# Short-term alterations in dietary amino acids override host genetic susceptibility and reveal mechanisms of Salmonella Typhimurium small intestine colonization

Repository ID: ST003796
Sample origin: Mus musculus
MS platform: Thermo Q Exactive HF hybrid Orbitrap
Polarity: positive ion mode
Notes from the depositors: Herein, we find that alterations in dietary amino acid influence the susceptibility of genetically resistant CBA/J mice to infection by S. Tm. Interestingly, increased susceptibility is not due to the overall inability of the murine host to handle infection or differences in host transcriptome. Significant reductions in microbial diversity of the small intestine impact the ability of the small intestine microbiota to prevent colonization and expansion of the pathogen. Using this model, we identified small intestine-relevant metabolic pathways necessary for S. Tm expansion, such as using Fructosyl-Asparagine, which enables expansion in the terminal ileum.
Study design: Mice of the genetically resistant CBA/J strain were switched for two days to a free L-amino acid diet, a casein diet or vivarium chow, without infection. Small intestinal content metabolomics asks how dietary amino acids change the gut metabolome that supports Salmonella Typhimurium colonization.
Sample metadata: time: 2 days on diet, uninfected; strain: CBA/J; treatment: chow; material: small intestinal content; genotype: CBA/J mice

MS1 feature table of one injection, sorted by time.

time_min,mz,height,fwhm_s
2.34,328.1865,1.6e6,10
2.34,324.1552,7.1e5,7
2.35,410.1809,1.5e6,10
2.35,561.3368,3.9e5,8
2.36,497.2761,1.8e6,13
2.36,502.3101,1.4e6,14
2.37,519.3368,1.9e6,17
2.37,409.1729,5.9e5,10
2.38,198.0873,5.6e5,8
2.38,639.3500,4.5e5,5
2.38,301.1181,1.0e6,7
2.38,93.0450,5.3e5,6
2.38,478.2622,4.1e5,19
2.39,999.6002,2.1e6,14
2.39,519.3263,1.8e6,16
2.39,650.3895,6.8e5,14
2.39,995.5688,5.5e5,11
2.39,638.3467,1.2e6,5
2.39,581.3546,8.8e5,15
2.39,1014.5828,5.9e5,17
2.39,652.3259,5.0e5,6
2.39,121.0396,1.4e6,6
2.39,240.1229,4.2e5,7
2.40,140.0472,4.7e5,6
2.41,362.1707,5.5e5,7
2.41,580.3512,2.6e6,16
2.41,1013.5794,9.2e5,15
2.42,519.1133,8.3e5,8
2.42,340.1866,1.2e6,9
2.42,621.2653,4.4e5,6
2.43,516.2501,4.4e5,11
2.44,222.0873,6.7e5,12
2.44,370.1688,1.1e6,7
2.45,151.0754,3.7e5,8
2.46,533.3056,1.5e6,28
2.46,339.1550,1.2e6,6
2.46,556.3301,6.7e5,16
2.46,573.3567,4.6e5,15
2.48,116.0705,5.1e5,22
2.48,480.2779,5.1e5,19
2.49,160.1081,1.6e6,10
2.49,218.0958,1.3e6,8
2.49,184.1081,1.3e6,9
2.49,529.2940,4.6e5,15
2.50,272.1604,5.7e5,6
2.50,457.3383,4.0e5,9
2.51,489.3086,6.7e5,14
2.52,243.1340,3.2e6,8
2.52,144.1020,8.5e5,3
2.53,150.0914,1.1e6,8
2.56,144.1020,1.2e6,3
2.57,450.2671,4.6e5,14
2.57,116.1069,4.4e5,7
2.58,566.3357,4.2e5,17
2.63,176.1282,1.2e6,8
2.63,488.2490,4.8e5,11
2.64,74.0964,3.1e6,18
2.64,374.2535,6.8e5,9
2.64,100.1122,5.4e5,8
2.65,371.1270,4.1e5,10
2.65,555.3097,5.9e5,10
2.66,559.3410,1.1e6,16
2.66,170.0924,3.8e5,10
2.67,245.0955,1.6e6,3
2.67,226.1186,4.8e5,10
2.67,461.1077,9.1e5,11
2.68,346.2222,5.6e5,8
2.69,245.0954,1.9e6,1
2.70,230.1023,4.5e5,11
2.70,181.0971,4.0e5,9
2.70,149.1074,3.7e5,9
2.70,260.0665,5.2e5,6
2.71,433.1339,6.2e5,7
2.72,296.1604,5.7e5,6
2.72,526.1919,7.6e5,11
2.73,116.0705,5.7e5,19
2.73,162.0761,3.9e5,20
2.74,466.3162,8.1e5,8
2.74,299.1237,7.5e5,7
2.74,483.3428,4.4e5,8
2.74,158.0812,4.3e5,6
2.74,92.0372,7.1e5,20
2.74,128.0818,9.4e5,3
2.75,180.1019,2.1e6,5
2.75,487.2368,6.7e5,11
2.76,536.2649,8.6e5,11
2.76,128.0818,1.2e6,1
2.76,195.0765,8.0e5,3
2.76,374.2283,5.3e5,12
2.76,125.1073,4.4e5,8
2.77,486.2334,2.8e6,10
2.77,212.1030,1.4e6,8
2.77,440.2490,4.1e5,13
2.77,553.2941,1.4e6,10
2.78,180.1019,1.9e6,2
2.78,128.0818,1.2e6,5
2.78,195.0765,7.7e5,5
2.79,554.2974,4.5e5,9
2.80,152.0706,5.3e5,2
2.80,97.0762,9.6e5,2
2.81,252.1090,8.6e5,9
2.82,301.1182,6.1e5,9
2.83,97.0762,1.2e6,5
2.83,152.0706,1.0e6,2
2.84,384.1861,7.7e5,7
2.84,771.2126,5.6e5,23
2.84,247.6457,4.6e5,10
2.84,344.2066,1.2e6,8
2.84,406.2070,9.7e5,8
2.84,543.1608,8.0e5,11
2.84,266.1134,5.2e5,9
2.84,239.1502,4.2e5,8
2.84,307.1763,3.8e5,12
2.85,337.1868,8.7e5,11
2.85,123.3180,7.1e5,11
2.86,152.0706,9.0e5,4
2.87,247.1441,1.5e6,10
2.88,429.2341,8.2e5,7
2.88,493.2638,7.3e5,5
2.88,493.2594,7.0e5,11
2.88,666.3844,4.5e5,9
2.88,326.1709,4.3e5,6
2.90,425.2392,7.2e5,9
2.90,123.0916,4.7e5,6
2.90,498.2601,6.0e5,13
2.90,496.2901,5.6e5,10
2.91,541.3020,8.7e5,8
2.91,582.3282,1.1e6,9
2.92,135.0916,7.2e5,13
2.92,299.1236,4.2e5,7
2.93,528.3754,2.1e6,10
2.93,302.1960,1.5e6,6
2.93,462.1968,6.3e5,7
2.94,267.1450,5.3e5,11
2.96,344.2542,1.1e6,9
2.96,126.0218,9.9e5,3
2.96,140.0818,7.8e5,8
2.97,468.2493,1.7e6,18
2.98,222.0793,5.4e5,6
2.99,534.3090,4.9e5,4
2.99,433.1338,1.1e6,6
2.99,118.0861,6.3e5,9
2.99,151.0614,6.2e5,8
2.99,534.3513,5.4e5,4
2.99,91.0545,4.9e5,9
2.99,533.2877,3.9e5,4
3.00,503.1186,7.5e5,7
3.00,83.0608,6.3e5,10
3.00,404.2277,5.9e5,8
3.01,559.3406,8.3e5,17
3.01,283.1034,4.5e5,6
3.01,126.0219,1.5e6,4
3.01,92.0372,8.4e5,18
3.01,1033.0922,5.4e5,3
3.01,501.2875,5.4e5,16
3.03,358.2069,3.7e5,6
3.03,534.3515,5.7e5,3
3.05,533.2798,4.6e5,4
3.05,534.3090,4.4e5,4
3.06,126.0219,1.4e6,2
3.06,291.0973,1.2e6,4
3.06,534.3515,5.5e5,4
3.06,436.1600,2.0e6,10
3.06,483.2767,6.3e5,18
3.06,561.3564,5.1e5,11
3.07,217.0641,6.4e5,12
3.07,533.3768,4.4e5,5
3.07,321.1443,4.2e5,11
3.07,257.1130,4.1e5,8
3.07,563.3363,4.3e5,12
3.08,283.1075,9.7e5,10
3.08,437.1633,4.7e5,9
3.08,355.1861,5.2e5,8
3.08,258.1449,3.8e5,6
3.09,482.2840,2.3e6,19
3.09,126.0219,1.8e6,9
3.09,530.2188,7.8e5,18
3.09,536.4591,7.3e5,19
3.09,74.0963,1.7e6,1
3.09,782.9589,1.2e6,7
3.09,1041.1050,1.0e6,10
3.09,1032.0910,9.3e5,12
3.09,536.3342,1.9e6,17
3.09,1049.1174,4.3e5,7
3.10,105.0699,4.7e5,16
3.10,279.1702,3.0e6,8
3.11,133.3307,1.3e6,17
3.11,314.1806,4.3e5,5
3.11,790.9707,3.7e5,6
3.11,439.2419,1.6e6,23
3.11,773.9441,9.2e5,6
3.11,1035.5937,6.5e5,12
3.11,366.1546,6.2e5,5
3.11,319.1844,4.9e5,6
3.12,482.2734,2.3e6,20
3.12,500.2945,1.8e6,18
3.12,280.1735,6.1e5,7
3.12,534.3091,5.5e5,7
3.12,159.1168,4.7e5,15
3.12,337.2523,4.3e5,17
3.12,129.0697,3.7e5,8
3.12,518.2946,2.7e6,18
3.12,782.4575,1.6e6,7
3.12,1040.6045,1.4e6,12
3.12,516.2806,4.0e5,2
3.13,1034.5932,2.1e6,16
3.13,74.0963,1.3e6,2
3.13,423.1979,1.1e6,7
3.13,158.1540,5.6e5,8
3.13,560.3352,4.8e5,18
3.13,533.2722,4.3e5,3
3.13,533.3696,4.2e5,6
3.14,133.3291,2.0e6,19
3.14,318.1810,2.0e6,9
3.14,497.3043,1.4e6,16
3.14,519.2978,9.0e5,19
3.14,133.5798,5.4e5,19
3.14,355.2629,3.9e5,8
3.14,154.0974,1.7e6,2
3.14,1040.1030,1.2e6,13
3.14,114.6189,9.9e5,16
3.14,519.3082,4.5e5,16
3.15,137.0458,7.2e5,9
3.15,744.4093,6.1e5,7
3.15,114.7304,5.7e5,16
3.15,534.3522,5.9e5,2
3.16,229.1183,2.4e6,6
3.16,533.3561,9.9e5,18
3.16,91.0545,6.4e5,8
3.16,129.0724,4.0e5,19
3.16,270.1546,4.8e5,6
3.16,345.0868,4.1e5,5
3.16,154.0975,1.7e6,2
3.16,1029.5744,1.7e6,16
3.17,533.3628,6.0e5,14
3.17,119.0854,3.7e5,15
3.17,533.3063,2.1e6,17
3.17,533.2807,5.0e5,5
3.18,253.1280,6.1e5,5
3.19,104.1070,7.3e5,2
3.19,189.0692,7.7e5,9
3.20,206.0812,3.9e5,10
3.20,154.0975,2.3e6,2
3.20,515.2865,1.3e6,17
3.20,516.2806,4.2e5,4
3.21,496.2723,6.9e5,16
3.22,547.3407,1.8e6,15
3.22,530.3148,5.3e5,16
3.22,228.1011,3.7e5,6
3.23,154.0975,2.0e6,1
3.23,74.0964,2.1e6,7
3.23,185.0671,7.6e5,7
3.23,170.0924,5.8e5,11
3.24,241.1545,6.7e5,6
3.25,186.0596,6.6e5,7
3.25,139.0502,5.1e5,5
3.25,300.1552,1.5e6,8
3.26,360.2125,8.4e5,5
3.26,215.1026,4.7e5,6
3.26,240.0977,3.7e5,5
3.26,74.0963,2.4e6,2
3.26,148.0604,6.3e5,3
3.26,548.3442,5.8e5,16
3.27,104.1070,9.6e5,7
3.27,209.1019,7.3e5,4
3.27,514.3597,6.8e5,6
3.27,127.0388,6.5e5,5
3.29,434.1701,1.6e6,3
3.30,546.1926,2.1e6,3
3.30,297.1225,2.0e6,3
3.30,102.1278,5.4e5,6
3.30,74.0963,2.8e6,5
3.30,92.0372,7.9e5,25
3.30,358.2445,3.9e5,4
3.32,156.1131,4.1e5,6
3.32,458.2017,3.9e5,6
3.34,116.0727,5.2e5,4
3.34,86.0717,4.5e5,8
3.34,606.3392,3.8e5,9
3.35,114.3753,1.5e6,9
3.35,228.1221,2.3e6,7
3.35,136.0482,6.8e5,10
3.35,513.2708,5.8e5,5
3.36,114.3766,5.0e5,9
3.37,530.2974,2.3e6,13
3.37,116.0703,1.7e6,10
3.37,113.7580,1.6e6,9
3.37,378.2384,4.9e5,10
3.37,74.0964,2.8e6,2
3.37,742.4162,2.1e6,10
3.37,512.2674,1.9e6,14
3.37,94.0653,1.8e6,7
3.37,462.2330,1.6e6,9
3.38,227.1195,7.1e5,2
3.38,113.7567,6.0e5,9
3.38,102.1278,5.3e5,10
3.38,73.0760,4.8e5,2
3.38,768.4601,4.7e5,8
3.38,227.1186,8.1e5,7
3.39,625.3261,6.5e5,5
3.39,414.1690,5.0e5,5
3.39,767.4569,7.6e5,14
3.40,227.1198,6.7e5,2
3.40,265.1432,7.8e5,10
3.40,527.2281,5.0e5,7
3.41,227.1320,6.2e5,4
3.41,466.1342,4.9e5,9
3.41,606.2751,4.2e5,7
3.42,540.3259,1.6e6,16
3.42,558.1716,4.9e5,7
3.42,558.2656,4.0e5,9
3.42,445.1126,2.9e6,10
3.43,74.0964,2.9e6,3
3.44,446.1161,7.6e5,9
3.44,210.1124,6.6e5,6
3.44,166.0723,1.4e6,6
3.44,743.4195,8.4e5,10
3.45,207.1380,6.6e5,9
3.45,632.3020,5.2e5,4
3.45,302.1960,4.3e5,5
3.45,449.2756,5.4e5,6
3.46,174.1489,2.9e6,8
3.46,74.0963,2.1e6,1
3.46,265.1545,7.9e5,7
3.46,630.3608,2.3e6,13
3.46,342.2385,8.1e5,12
3.46,374.1489,8.1e5,3
3.46,200.1029,5.8e5,6
3.47,261.0902,2.3e6,5
3.47,776.3816,3.8e5,4
3.47,448.0953,1.1e6,6
3.48,74.0964,1.7e6,3
3.48,387.2010,5.4e5,11
3.48,534.3516,4.9e5,3
3.48,769.3649,1.1e6,6
3.48,771.3809,4.9e5,8
3.49,330.2384,1.5e6,5
3.50,312.1300,1.2e6,6
3.51,534.3519,8.2e5,2
3.51,227.1428,6.7e5,3
3.52,534.3518,9.5e5,1
3.52,516.2812,4.3e5,1
3.53,157.1012,8.3e5,3
3.53,183.1168,6.2e5,3
3.53,467.2500,4.1e5,6
3.54,307.0957,6.0e5,5
3.54,158.0924,3.7e5,8
3.55,91.0545,7.5e5,3
3.55,533.2877,1.1e6,4
3.56,129.0725,6.1e5,22
3.56,537.3369,5.1e5,18
3.56,114.7304,1.0e6,18
3.56,533.0939,5.2e5,18
3.56,179.0855,4.9e5,4
3.57,279.1702,4.7e5,7
3.57,534.3520,1.4e6,3
3.58,533.3764,1.3e6,4
3.58,533.2705,1.0e6,3
3.58,533.4109,3.7e5,5
3.58,533.2330,5.7e5,3
3.59,338.2557,4.0e5,6
3.59,666.3846,3.8e5,5
3.60,126.0219,1.5e6,7
3.60,533.3627,1.3e6,10
3.60,143.0855,9.5e5,19
3.60,516.3184,7.0e5,6
3.60,537.4707,5.6e5,19
3.60,534.2974,5.5e5,6
3.60,533.2390,3.9e5,3
3.61,519.2975,1.4e6,20
3.61,533.2801,9.2e5,9
3.61,530.2054,6.8e5,19
3.61,536.4731,6.7e5,19
3.61,210.1358,5.0e5,18
3.61,560.3353,4.5e5,26
3.61,1042.1058,9.1e5,8
3.61,227.1793,4.5e5,2
3.61,174.1237,4.2e5,9
3.61,185.0961,3.9e5,15
3.62,516.3210,5.8e5,5
3.62,533.3912,6.3e5,5
3.62,533.2525,5.2e5,13
3.62,156.0934,4.0e5,12
3.62,130.0975,1.4e6,3
3.63,175.1481,9.0e5,6
3.63,167.0855,3.7e5,15
3.63,157.1012,1.2e6,16
3.63,169.1012,8.6e5,15
3.63,442.1639,8.2e5,6
3.64,155.0855,8.0e5,17
3.64,145.1012,7.2e5,9
3.64,1035.5939,1.1e6,17
3.65,501.2875,9.0e5,17
3.65,533.2743,7.3e5,4
3.65,534.2965,5.7e5,2
3.65,533.5571,5.2e5,19
3.65,617.3653,3.7e5,6
3.65,533.1004,5.2e5,6
3.66,170.1089,4.2e5,5
3.66,114.6202,5.5e5,14
